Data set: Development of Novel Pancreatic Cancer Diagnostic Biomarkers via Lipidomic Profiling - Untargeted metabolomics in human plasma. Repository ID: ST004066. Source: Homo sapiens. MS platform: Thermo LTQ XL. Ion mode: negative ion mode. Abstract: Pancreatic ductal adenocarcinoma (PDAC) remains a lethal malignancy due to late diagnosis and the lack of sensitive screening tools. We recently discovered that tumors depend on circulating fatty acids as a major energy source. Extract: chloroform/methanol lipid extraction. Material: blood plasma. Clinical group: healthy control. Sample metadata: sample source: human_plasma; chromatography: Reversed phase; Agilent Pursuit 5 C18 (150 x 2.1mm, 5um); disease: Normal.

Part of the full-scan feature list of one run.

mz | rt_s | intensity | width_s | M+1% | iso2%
91.0 | 16 | 6.5e5 | 3 | - | -
157.0 | 17 | 6.8e4 | 23 | - | -
91.0 | 30 | 5.7e5 | 7 | - | -
384.9 | 30 | 8.1e4 | 10 | - | -
384.9 | 49 | 5.4e4 | 9 | - | -
306.9 | 56 | 4.6e4 | 4 | - | -
384.9 | 60 | 4.8e4 | 3 | - | -
160.8 | 68 | 9.5e5 | 3 | - | -
162.8 | 68 | 9.2e5 | 3 | - | -
164.9 | 68 | 3.0e5 | 3 | - | -
154.9 | 68 | 2.7e5 | 2 | - | -
156.9 | 68 | 1.7e5 | 2 | - | -
150.9 | 70 | 1.4e6 | 5 | - | -
152.9 | 70 | 1.3e6 | 6 | - | -
268.8 | 70 | 1.1e6 | 5 | - | -
210.8 | 70 | 8.4e5 | 5 | - | -
270.8 | 70 | 7.2e5 | 5 | - | -
208.8 | 70 | 6.9e5 | 5 | - | -
266.8 | 70 | 6.8e5 | 5 | - | -
154.9 | 70 | 4.6e5 | 4 | - | -
212.8 | 70 | 4.3e5 | 3 | - | -
94.9 | 71 | 1.7e6 | 7 | - | -
92.9 | 71 | 1.4e6 | 8 | - | -
215.0 | 71 | 3.5e6 | 11 | - | -
217.0 | 71 | 1.1e6 | 11 | - | -
278.8 | 72 | 2.8e5 | 4 | - | -
218.9 | 73 | 3.9e5 | 8 | - | -
220.9 | 73 | 3.6e5 | 8 | - | -
103.0 | 74 | 2.1e6 | 12 | - | -
225.1 | 75 | 1.2e6 | 12 | - | -
105.0 | 76 | 7.2e5 | 12 | - | -
179.1 | 77 | 1.3e6 | 13 | - | -
228.9 | 77 | 4.3e5 | 11 | - | -
238.9 | 77 | 5.4e5 | 9 | - | -
170.9 | 77 | 5.3e5 | 10 | - | -
296.9 | 77 | 2.5e5 | 5 | - | -
209.0 | 80 | 2.8e5 | 16 | - | -
113.0 | 80 | 2.8e6 | 10 | - | -
181.0 | 80 | 5.8e5 | 8 | - | -
157.0 | 80 | 4.7e5 | 9 | - | -
